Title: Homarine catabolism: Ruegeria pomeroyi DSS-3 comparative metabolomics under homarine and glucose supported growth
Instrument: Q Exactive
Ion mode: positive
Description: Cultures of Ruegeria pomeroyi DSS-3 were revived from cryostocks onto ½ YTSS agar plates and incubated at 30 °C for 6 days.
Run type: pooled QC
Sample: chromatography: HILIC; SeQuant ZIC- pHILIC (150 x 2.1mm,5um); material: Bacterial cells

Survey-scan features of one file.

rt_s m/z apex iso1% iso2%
135 246.1339 3.2e4 - -
135 82.0658 3.1e4 - -
135 254.1600 3.0e4 - -
135 88.0399 3.0e4 - -
135 890.3425 2.5e4 - -
135 244.1182 2.5e4 - -
135 262.1436 2.4e4 - -
135 241.1049 2.2e4 - -
135 307.1388 2.2e4 - -
136 445.1834 6.7e4 32 -
136 874.3470 6.2e4 - -
136 206.1388 5.7e4 - -
136 180.0445 3.1e4 - -
136 446.1900 2.6e4 - -
136 189.1234 2.1e4 - -
136 314.1847 9.5e4 - -
136 188.1282 7.0e4 - -
136 315.3007 5.3e4 - -
136 315.1902 3.8e4 - -
136 158.0812 2.7e4 - -
136 270.1550 2.0e4 - -
136 231.1231 1.9e4 - -
137 170.1176 9.7e4 - -
137 139.0503 4.1e4 - -
137 154.0863 4.1e4 - -
137 450.2490 3.1e4 - -
139 141.0510 2.4e4 - -
139 367.0940 1.9e4 - -
139 258.2793 1.7e4 - -
140 89.1079 3.1e4 - -
140 445.1649 2.0e4 - -
141 225.2074 1.3e5 - -
141 191.1108 4.8e4 - -
141 97.9918 3.4e4 - -
142 298.0969 8.4e4 - -
142 172.0969 5.0e4 - -
142 166.0646 3.6e4 - -
142 78.9563 2.7e4 - -
142 205.1072 2.0e4 - -
143 62.9825 6.7e4 - -
